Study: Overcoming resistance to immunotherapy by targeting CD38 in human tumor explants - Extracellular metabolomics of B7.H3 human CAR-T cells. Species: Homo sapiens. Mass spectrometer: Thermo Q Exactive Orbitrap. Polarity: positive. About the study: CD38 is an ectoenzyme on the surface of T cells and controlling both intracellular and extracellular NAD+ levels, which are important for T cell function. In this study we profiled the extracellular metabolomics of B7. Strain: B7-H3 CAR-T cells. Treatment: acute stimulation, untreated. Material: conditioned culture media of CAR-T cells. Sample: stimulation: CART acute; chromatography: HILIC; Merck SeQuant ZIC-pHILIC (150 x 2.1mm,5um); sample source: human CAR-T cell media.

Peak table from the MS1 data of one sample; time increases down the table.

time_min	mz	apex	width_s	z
0.75	126.066	2.9e6	5	-
0.75	163.098	2.9e6	5	-
0.75	152.082	2.6e6	5	-
0.75	167.093	2.6e6	5	-
0.75	155.093	2.5e6	5	-
0.75	193.109	2.5e6	5	-
0.75	149.082	2.4e6	5	-
0.75	125.082	2.3e6	5	-
0.75	170.093	2.2e6	5	-
0.75	139.098	2.2e6	5	-
0.75	181.109	2.1e6	5	-
0.75	168.113	2.1e6	5	-
0.75	138.066	2.0e6	5	-
0.75	126.103	2.0e6	5	-
0.75	113.071	2.0e6	5	-
0.75	138.103	2.0e6	5	-
0.75	169.109	1.9e6	5	-
0.75	114.066	1.8e6	5	-
0.75	165.077	1.8e6	5	-
0.75	194.104	1.7e6	5	-
0.75	220.119	1.7e6	5	-
0.75	197.104	1.7e6	5	-
0.75	127.087	1.7e6	5	-
0.75	150.103	1.7e6	5	-
0.75	117.066	1.6e6	5	-
0.75	123.067	1.6e6	5	-
0.75	115.087	1.6e6	5	-
0.75	165.114	1.6e6	5	-
0.75	175.098	1.6e6	5	-
0.75	178.109	1.6e6	5	-
0.75	164.093	1.5e6	5	-
0.75	153.077	1.5e6	5	-
0.75	208.120	1.5e6	5	-
0.75	191.093	1.5e6	5	-
0.75	141.077	1.5e6	5	-
0.75	142.098	1.4e6	5	-
0.75	206.104	1.4e6	5	-
0.75	209.104	1.4e6	5	-
0.75	164.082	1.4e6	5	-
0.75	182.093	1.4e6	5	-
0.75	205.109	1.3e6	5	-
0.75	111.092	1.3e6	5	-
0.75	202.109	1.3e6	5	-
0.75	177.114	1.3e6	5	-
0.75	184.108	1.3e6	5	-
0.75	195.088	1.3e6	5	-
0.75	148.087	1.2e6	5	-
0.75	176.093	1.2e6	5	-
0.75	168.077	1.2e6	5	-
0.75	144.113	1.2e6	5	-
0.75	111.055	1.2e6	5	-
0.75	195.124	1.1e6	5	-
0.75	139.087	1.1e6	5	-
0.75	124.051	1.1e6	5	-
0.75	183.088	1.1e6	5	-
0.75	217.120	1.1e6	5	-
0.75	211.119	1.1e6	5	-
0.75	131.082	1.1e6	5	-
0.75	183.124	1.1e6	5	-
0.75	232.119	1.0e6	5	-
0.75	142.061	1.0e6	5	-
0.75	153.114	1.0e6	5	-
0.75	161.082	1.0e6	5	-
0.75	236.114	9.9e5	5	-
0.75	223.119	9.9e5	5	-
0.75	234.135	9.9e5	5	-
0.75	192.125	9.8e5	5	-
0.75	150.066	9.7e5	5	-
0.75	134.071	9.6e5	5	-
0.75	178.098	9.6e5	5	-
0.75	180.088	9.6e5	5	-
0.75	141.066	9.6e5	5	-
0.75	218.104	9.5e5	5	-
0.75	222.135	9.1e5	5	-
0.75	204.125	9.1e5	5	-
0.75	188.093	9.0e5	5	-
0.75	180.113	9.0e5	5	-
0.75	145.097	8.8e5	5	-
0.75	177.077	8.7e5	5	-
0.75	143.082	8.7e5	5	-
0.75	189.114	8.4e5	5	-
0.75	129.102	8.3e5	5	-
0.75	123.055	8.2e5	5	-
0.75	224.114	8.2e5	6	-
0.75	109.076	8.2e5	5	-
0.75	172.108	8.1e5	5	-
0.75	216.124	8.1e5	5	-
0.75	144.077	7.9e5	5	-
0.75	247.130	7.9e5	6	-
0.75	250.130	7.8e5	6	-
0.75	185.104	7.8e5	5	-
0.75	135.067	7.6e5	5	-
0.75	238.130	7.5e5	5	-
0.75	156.113	7.4e5	5	-
0.75	130.098	7.3e5	5	-
0.75	259.130	7.3e5	10	-
0.75	199.119	7.3e5	5	-
0.75	196.108	7.2e5	5	-
0.75	233.115	7.2e5	8	-
0.75	222.099	7.1e5	5	-
0.75	155.082	7.1e5	5	-
0.75	210.099	6.9e5	8	-
0.75	192.088	6.8e5	5	-
0.75	182.104	6.8e5	5	-
0.75	221.104	6.8e5	5	-
0.75	171.088	6.8e5	5	-
0.75	146.093	6.7e5	5	-
0.75	182.129	6.7e5	5	-
0.75	219.124	6.7e5	6	-
0.75	246.135	6.5e5	5	-
0.75	196.120	6.5e5	5	-
0.75	113.082	6.2e5	5	-
0.75	245.115	6.2e5	8	-
0.75	108.056	6.1e5	5	-
0.75	127.050	6.1e5	5	-
0.75	248.114	6.1e5	5	-
0.75	139.062	6.0e5	5	-
0.75	180.077	6.0e5	5	-
0.75	194.093	6.0e5	5	-
0.75	207.088	6.0e5	5	-
0.75	187.098	5.9e5	5	-
0.75	181.072	5.9e5	5	-
0.75	141.102	5.9e5	5	-
0.75	186.088	5.8e5	5	-
0.75	204.088	5.8e5	5	-
0.75	116.082	5.6e5	5	-
0.75	162.103	5.6e5	5	-
0.75	225.135	5.4e5	5	-
0.75	154.061	5.4e5	5	-
0.75	235.130	5.4e5	11	-
0.75	120.056	5.4e5	5	-
0.75	263.125	5.4e5	12	-
0.75	173.082	5.3e5	5	-
0.75	229.120	5.2e5	6	-
0.75	198.088	5.1e5	5	-
0.75	227.114	5.1e5	11	-
0.75	198.099	5.1e5	5	-
0.75	200.103	5.1e5	5	-
0.75	244.119	5.1e5	5	-
0.75	235.119	5.0e5	5	-
0.75	230.140	4.9e5	5	-
0.75	252.109	4.9e5	5	-
0.75	169.072	4.9e5	5	-
0.75	121.076	4.9e5	5	-
0.75	166.109	4.8e5	7	-
0.75	230.104	4.7e5	6	-
0.75	203.104	4.6e5	10	-
0.75	153.066	4.6e5	5	-
0.75	237.135	4.6e5	6	-
0.75	239.114	4.6e5	8	-
0.75	203.093	4.5e5	5	-
0.75	225.098	4.5e5	10	-
0.75	168.088	4.5e5	5	-
0.75	208.108	4.4e5	5	-
0.75	123.092	4.4e5	5	-
0.75	271.130	4.3e5	8	-
0.75	198.124	4.3e5	5	-
0.75	217.109	4.3e5	7	-
0.75	243.135	4.3e5	6	-
0.75	127.061	4.2e5	5	-
0.75	111.067	4.2e5	5	-
0.75	186.124	4.1e5	5	-
0.75	153.102	4.1e5	5	-
0.75	176.082	4.1e5	5	-
0.75	170.129	4.1e5	5	-
0.77	85.076	7.8e5	5	-
0.77	103.087	4.5e5	5	-
0.91	98.071	2.8e6	10	1
0.93	102.066	4.5e5	10	-
1.13	144.982	4.8e5	109	-
1.15	85.076	1.0e6	5	-
1.23	211.181	4.8e5	68	-
1.25	73.076	3.4e6	5	-
1.25	101.071	2.0e6	5	-
1.25	97.076	1.4e6	5	-
1.25	117.066	7.8e5	5	-
1.25	102.066	7.6e5	5	-
1.25	87.055	6.8e5	5	-
1.25	103.087	6.7e5	5	-
1.25	89.071	5.9e5	5	-
1.25	116.082	5.5e5	5	-
1.25	84.056	4.6e5	5	-
1.31	194.118	5.1e5	53	-
1.39	101.071	3.8e6	5	-
1.39	85.076	2.8e6	5	-
1.39	151.098	2.7e6	5	-
1.39	97.076	2.7e6	5	-
1.39	110.071	2.5e6	5	-
1.39	154.098	2.3e6	5	-
1.39	122.071	2.3e6	5	-
1.39	103.087	1.9e6	5	-
1.39	155.093	1.9e6	5	-
1.39	179.093	1.9e6	5	-
1.39	136.087	1.8e6	5	-
1.39	126.103	1.8e6	5	-
1.39	113.071	1.7e6	5	-
1.39	117.066	1.7e6	5	-
1.39	170.093	1.6e6	5	-
1.39	167.093	1.6e6	5	-
1.39	115.087	1.6e6	5	-
